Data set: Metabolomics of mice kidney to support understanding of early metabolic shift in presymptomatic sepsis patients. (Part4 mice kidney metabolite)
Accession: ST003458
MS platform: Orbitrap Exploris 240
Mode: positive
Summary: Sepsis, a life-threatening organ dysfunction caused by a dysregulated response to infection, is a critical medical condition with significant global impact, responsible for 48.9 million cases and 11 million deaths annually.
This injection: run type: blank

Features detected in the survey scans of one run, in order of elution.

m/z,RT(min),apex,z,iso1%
716.552,12.90,7.3e4,-,-
183.174,12.90,7.0e4,-,-
113.096,12.90,6.6e4,-,-
154.123,12.90,5.2e4,-,-
193.122,12.91,6.7e4,-,-
150.112,12.91,6.1e4,-,-
249.206,12.91,5.9e4,-,-
103.050,12.91,5.6e4,-,-
80.948,12.91,5.6e4,-,-
452.395,12.92,3.4e5,1,31
304.261,12.92,3.2e5,-,-
265.253,12.92,7.4e4,-,-
253.142,12.92,6.9e4,-,-
315.253,12.92,5.4e4,-,-
230.890,12.92,5.4e4,-,-
512.416,12.93,9.0e4,-,-
183.138,12.93,8.5e4,-,-
469.329,12.93,7.4e4,-,-
246.178,12.93,6.5e4,-,-
203.053,12.94,7.3e4,-,-
158.964,12.94,7.1e4,-,-
279.232,12.94,6.9e4,-,-
503.799,12.94,6.8e4,-,-
601.375,12.94,6.4e4,-,-
528.768,12.94,6.1e4,-,-
408.368,12.95,1.6e5,-,-
532.710,12.95,8.0e4,-,-
359.243,12.95,7.3e4,-,-
326.147,12.95,7.1e4,-,-
672.526,12.96,1.1e5,-,-
163.075,12.96,8.8e4,-,-
174.962,12.96,7.7e4,-,-
391.342,12.96,7.4e4,-,-
97.101,12.96,7.0e4,-,-
267.268,12.96,5.8e4,-,-
495.224,12.97,8.5e4,-,-
543.842,12.97,8.5e4,-,-
139.075,12.97,6.9e4,-,-
309.227,12.97,5.9e4,-,-
397.272,12.98,8.8e4,-,-
591.496,12.98,8.2e4,-,-
343.296,12.98,6.5e4,-,-
386.135,12.98,6.0e4,-,-
362.327,13.00,1.7e5,-,-
786.601,13.00,8.1e4,-,-
507.793,13.00,8.0e4,-,-
197.154,13.00,7.4e4,-,-
319.284,13.00,6.4e4,-,-
237.221,13.00,6.2e4,-,-
402.358,13.00,6.2e4,-,-
431.778,13.00,5.8e4,-,-
229.143,13.00,5.8e4,-,-
241.180,13.00,4.8e4,-,-
491.309,13.01,1.0e5,-,-
365.303,13.01,7.8e4,-,-
196.126,13.01,5.6e4,-,-
135.969,13.01,5.6e4,-,-
331.889,13.01,4.7e4,-,-
239.237,13.02,1.6e5,-,-
808.576,13.02,1.3e5,-,-
683.544,13.02,1.1e5,-,-
127.075,13.02,8.5e4,-,-
538.539,13.02,6.9e4,-,-
549.508,13.02,6.9e4,-,-
388.323,13.02,6.8e4,-,-
350.947,13.02,6.8e4,-,-
380.337,13.02,6.1e4,-,-
804.491,13.02,5.9e4,-,-
379.263,13.03,1.1e5,-,-
374.307,13.03,1.1e5,-,-
521.829,13.03,7.6e4,-,-
86.060,13.04,8.0e4,-,-
79.956,13.04,5.3e4,-,-
257.247,13.05,8.5e4,-,-
88.022,13.05,8.0e4,-,-
135.102,13.05,7.9e4,-,-
670.233,13.05,7.9e4,-,-
133.962,13.05,5.2e4,-,-
584.473,13.06,2.1e5,1,31
70.073,13.06,7.7e4,-,-
448.350,13.06,7.4e4,-,-
207.174,13.06,6.9e4,-,-
153.127,13.06,6.4e4,-,-
716.437,13.06,6.3e4,-,-
139.075,13.06,6.2e4,-,-
185.154,13.06,5.9e4,-,-
155.047,13.06,5.8e4,-,-
422.311,13.06,4.9e4,-,-
807.573,13.07,3.9e5,-,-
270.279,13.07,1.3e5,-,-
573.359,13.07,6.7e4,-,-
608.385,13.07,5.2e4,-,-
631.393,13.08,1.1e5,-,-
760.581,13.08,6.9e4,-,-
269.174,13.08,5.5e4,-,-
521.773,13.08,4.9e4,-,-
193.159,13.09,6.7e4,-,-
210.110,13.09,6.3e4,-,-
429.369,13.09,5.3e4,-,-
203.107,13.09,5.1e4,-,-
167.070,13.09,5.0e4,-,-
540.447,13.11,2.6e5,-,-
469.329,13.11,7.8e4,-,-
716.552,13.11,7.4e4,-,-
700.265,13.11,7.2e4,-,-
135.117,13.11,7.0e4,-,-
225.185,13.11,6.1e4,-,-
114.055,13.11,5.3e4,-,-
579.361,13.12,9.0e4,-,-
601.375,13.12,7.1e4,-,-
446.802,13.12,6.8e4,-,-
268.227,13.12,6.3e4,-,-
702.413,13.12,5.8e4,-,-
279.232,13.12,5.6e4,-,-
447.418,13.12,5.6e4,-,-
380.337,13.13,6.5e4,-,-
237.221,13.13,5.8e4,-,-
193.122,13.14,8.4e4,-,-
103.050,13.14,7.8e4,-,-
549.507,13.14,6.1e4,-,-
135.969,13.14,5.5e4,-,-
203.053,13.14,5.0e4,-,-
213.185,13.15,7.8e4,-,-
675.419,13.15,5.1e4,-,-
522.754,13.15,5.0e4,-,-
497.424,13.16,7.9e4,-,-
143.107,13.16,7.2e4,-,-
393.298,13.16,7.1e4,-,-
691.351,13.16,6.3e4,-,-
336.311,13.16,5.7e4,-,-
245.051,13.16,5.7e4,-,-
148.973,13.16,5.5e4,-,-
453.859,13.16,4.8e4,-,-
309.240,13.17,8.3e4,-,-
631.393,13.17,8.2e4,-,-
287.269,13.17,7.1e4,-,-
207.159,13.17,7.0e4,-,-
88.087,13.17,6.3e4,-,-
216.086,13.17,5.1e4,-,-
672.526,13.18,1.4e5,-,-
172.170,13.18,7.2e4,-,-
278.246,13.18,7.2e4,-,-
150.112,13.18,6.8e4,-,-
315.134,13.18,6.7e4,-,-
233.175,13.18,6.4e4,-,-
142.123,13.18,5.6e4,-,-
229.143,13.18,4.9e4,-,-
157.084,13.19,6.5e4,-,-
103.075,13.19,6.3e4,-,-
281.912,13.20,9.8e4,-,-
507.794,13.20,8.4e4,-,-
522.598,13.20,7.0e4,-,-
593.442,13.20,6.9e4,-,-
187.133,13.20,6.9e4,-,-
320.921,13.20,6.0e4,-,-
199.133,13.20,5.9e4,-,-
144.983,13.20,5.8e4,-,-
337.932,13.20,5.3e4,-,-
193.970,13.22,8.3e4,-,-
183.138,13.22,7.4e4,-,-
595.372,13.22,6.4e4,-,-
225.110,13.22,5.8e4,-,-
552.484,13.22,5.7e4,-,-
499.816,13.22,5.4e4,-,-
184.144,13.22,4.9e4,-,-
452.395,13.23,2.0e5,-,-
408.368,13.23,1.0e5,-,-
624.237,13.23,9.0e4,-,-
67.054,13.23,6.5e4,-,-
267.231,13.23,5.7e4,-,-
628.499,13.24,2.0e5,1,45
477.301,13.24,8.1e4,-,-
267.268,13.24,7.2e4,-,-
297.242,13.24,6.9e4,-,-
89.964,13.24,6.7e4,-,-
190.988,13.24,6.2e4,-,-
503.799,13.24,5.8e4,-,-
174.962,13.24,5.5e4,-,-
481.891,13.24,5.3e4,-,-
308.280,13.24,5.0e4,-,-
502.840,13.25,8.1e4,-,-
184.133,13.25,5.8e4,-,-
350.947,13.26,8.4e4,-,-
246.178,13.26,7.5e4,-,-
113.096,13.26,6.7e4,-,-
134.996,13.26,5.4e4,-,-
93.070,13.26,5.4e4,-,-
198.149,13.26,5.0e4,-,-
584.473,13.27,2.2e5,1,42
528.768,13.27,6.4e4,-,-
153.127,13.27,6.3e4,-,-
481.817,13.28,7.2e4,-,-
365.303,13.28,7.1e4,-,-
440.268,13.28,7.0e4,-,-
177.956,13.28,6.6e4,-,-
653.407,13.28,6.3e4,-,-
337.932,13.28,5.7e4,-,-
241.142,13.28,5.2e4,-,-
268.227,13.28,5.1e4,-,-
319.284,13.29,6.8e4,-,-
313.310,13.29,6.0e4,-,-
540.447,13.30,2.6e5,-,-
213.185,13.30,6.4e4,-,-
549.507,13.30,5.7e4,-,-
73.969,13.30,5.4e4,-,-
656.494,13.31,6.1e4,-,-
148.097,13.31,5.8e4,-,-
454.768,13.31,4.8e4,-,-
207.174,13.33,6.2e4,-,-
158.118,13.33,5.7e4,-,-
79.956,13.33,5.6e4,-,-
472.781,13.33,5.3e4,-,-
469.296,13.34,8.6e4,-,-
326.147,13.34,7.9e4,-,-
246.243,13.34,5.7e4,-,-
230.890,13.34,5.1e4,-,-
244.227,13.34,5.0e4,-,-
93.070,13.35,6.1e4,-,-
257.248,13.36,6.5e4,-,-
80.948,13.36,5.6e4,-,-
185.154,13.37,7.3e4,-,-
67.054,13.37,6.3e4,-,-
237.221,13.37,5.9e4,-,-
267.268,13.37,5.9e4,-,-
446.802,13.38,6.9e4,-,-
380.337,13.38,6.8e4,-,-
141.001,13.38,6.5e4,-,-
448.350,13.38,5.9e4,-,-
471.796,13.38,5.7e4,-,-
175.036,13.38,5.2e4,-,-
496.421,13.39,2.4e5,1,37
121.101,13.39,1.0e5,-,-
565.855,13.39,9.6e4,-,-
612.469,13.39,9.1e4,-,-
369.384,13.39,7.7e4,-,-
309.241,13.39,6.3e4,-,-
431.777,13.39,6.3e4,-,-
609.881,13.39,6.1e4,-,-
229.143,13.39,6.1e4,-,-
331.889,13.39,5.8e4,-,-
343.296,13.39,5.4e4,-,-
533.341,13.39,5.2e4,-,-
552.483,13.39,5.1e4,-,-
127.075,13.40,7.4e4,-,-
197.117,13.40,7.4e4,-,-
187.133,13.40,6.7e4,-,-
89.964,13.40,5.5e4,-,-
190.988,13.40,5.4e4,-,-
174.962,13.40,5.4e4,-,-
267.231,13.40,5.2e4,-,-
514.790,13.40,5.2e4,-,-
469.329,13.41,7.0e4,-,-
142.086,13.41,4.8e4,-,-
297.242,13.42,8.3e4,-,-
467.301,13.42,7.4e4,-,-
580.783,13.42,6.2e4,-,-
256.300,13.42,4.6e4,-,-
408.369,13.44,1.0e5,-,-
211.095,13.44,6.0e4,-,-
452.395,13.45,2.2e5,1,28
554.411,13.45,7.2e4,-,-
587.868,13.45,6.1e4,-,-
175.097,13.45,5.1e4,-,-
193.159,13.46,5.7e4,-,-
193.970,13.47,6.8e4,-,-
517.778,13.47,5.9e4,-,-
103.050,13.48,6.8e4,-,-
361.222,13.48,6.5e4,-,-
215.164,13.48,6.2e4,-,-
489.315,13.48,6.2e4,-,-
196.126,13.48,6.1e4,-,-
199.133,13.48,5.1e4,-,-
244.227,13.48,4.8e4,-,-
591.496,13.49,5.9e4,-,-
267.157,13.49,5.3e4,-,-
522.597,13.50,7.7e4,-,-
225.110,13.50,6.4e4,-,-
332.291,13.50,6.0e4,-,-
311.295,13.50,5.8e4,-,-
156.102,13.50,5.4e4,-,-
568.442,13.51,1.3e5,-,-
215.126,13.51,7.0e4,-,-
135.102,13.51,6.6e4,-,-
245.051,13.51,6.3e4,-,-
218.211,13.51,5.9e4,-,-
270.279,13.52,7.1e4,-,-
595.372,13.52,5.8e4,-,-
175.036,13.52,5.5e4,-,-
427.392,13.53,1.7e5,-,-
185.154,13.53,7.0e4,-,-
168.102,13.53,6.6e4,-,-
136.062,13.53,6.3e4,-,-
97.101,13.53,6.0e4,-,-
303.289,13.54,1.5e5,-,-
143.070,13.54,8.1e4,-,-
447.418,13.54,7.0e4,-,-
549.507,13.54,6.5e4,-,-
380.337,13.54,5.4e4,-,-
691.351,13.54,5.0e4,-,-
309.241,13.56,6.5e4,-,-
153.127,13.57,5.3e4,-,-
174.962,13.57,5.1e4,-,-
246.863,13.58,8.3e4,-,-
503.799,13.58,6.8e4,-,-
394.352,13.58,6.3e4,-,-
587.868,13.58,6.3e4,-,-
225.185,13.58,5.8e4,-,-
700.265,13.58,5.7e4,-,-
471.796,13.58,5.6e4,-,-
319.284,13.59,7.9e4,-,-
187.096,13.59,7.2e4,-,-
326.147,13.59,7.2e4,-,-
210.110,13.59,5.5e4,-,-
524.415,13.60,1.0e5,-,-
570.458,13.60,7.3e4,-,-
601.374,13.61,6.4e4,-,-
106.086,13.61,6.2e4,-,-
143.107,13.61,5.8e4,-,-
257.248,13.61,5.8e4,-,-
517.779,13.61,5.6e4,-,-
163.075,13.62,7.7e4,-,-
315.134,13.63,7.6e4,-,-
237.185,13.63,7.5e4,-,-
184.133,13.63,7.3e4,-,-
508.458,13.63,7.0e4,-,-
291.195,13.63,6.7e4,-,-
267.268,13.63,6.1e4,-,-
422.311,13.63,5.4e4,-,-
716.553,13.64,7.7e4,-,-
518.813,13.64,7.4e4,-,-
133.959,13.64,5.9e4,-,-
209.138,13.64,5.5e4,-,-
469.798,13.64,5.0e4,-,-
528.768,13.65,6.5e4,-,-
313.310,13.65,6.4e4,-,-
278.246,13.65,6.1e4,-,-
684.297,13.65,5.6e4,-,-
244.191,13.67,9.3e4,-,-
149.961,13.67,8.0e4,-,-
245.051,13.67,6.3e4,-,-
246.178,13.67,6.2e4,-,-
211.094,13.67,5.9e4,-,-
467.302,13.67,5.2e4,-,-
87.077,13.68,2.7e5,-,-
702.214,13.68,1.1e5,-,-
258.215,13.68,8.0e4,-,-
477.302,13.68,7.8e4,-,-
507.794,13.68,7.7e4,-,-
239.126,13.68,5.9e4,-,-
480.390,13.69,1.0e5,-,-
703.215,13.69,8.9e4,-,-
521.773,13.69,6.4e4,-,-
230.890,13.69,5.7e4,-,-
199.133,13.69,5.2e4,-,-
617.384,13.69,5.1e4,-,-
123.055,13.70,7.8e4,-,-
183.174,13.70,6.4e4,-,-
154.123,13.70,6.2e4,-,-
144.065,13.71,8.9e4,-,-
225.185,13.71,6.9e4,-,-
143.107,13.71,6.6e4,-,-
114.055,13.71,6.1e4,-,-
496.421,13.71,6.1e4,-,-
67.054,13.71,5.8e4,-,-
119.085,13.71,5.7e4,-,-
350.327,13.71,5.7e4,-,-
135.969,13.71,5.7e4,-,-
672.526,13.72,1.2e5,-,-
380.337,13.72,7.0e4,-,-
328.012,13.72,6.7e4,-,-
93.070,13.72,5.8e4,-,-
532.710,13.73,7.3e4,-,-
511.328,13.73,6.6e4,-,-
177.956,13.73,6.2e4,-,-
294.866,13.73,5.3e4,-,-
233.175,13.73,5.1e4,-,-
175.036,13.73,5.0e4,-,-
237.221,13.74,5.8e4,-,-
556.442,13.74,5.7e4,-,-
388.355,13.75,8.1e4,-,-
804.490,13.75,8.0e4,-,-
300.290,13.75,7.0e4,-,-
359.243,13.75,6.5e4,-,-
716.437,13.75,6.4e4,-,-
136.062,13.75,6.3e4,-,-
257.248,13.75,6.1e4,-,-
672.411,13.75,5.5e4,-,-
628.499,13.76,1.7e5,-,-
197.154,13.76,7.0e4,-,-
502.840,13.76,6.9e4,-,-
521.829,13.76,6.7e4,-,-
158.964,13.76,5.5e4,-,-
551.345,13.78,6.6e4,-,-
215.070,13.78,6.5e4,-,-
144.102,13.78,5.8e4,-,-
357.300,13.78,5.1e4,-,-
379.282,13.79,1.1e5,-,-
543.842,13.79,8.6e4,-,-
579.362,13.79,8.4e4,-,-
79.956,13.79,5.9e4,-,-
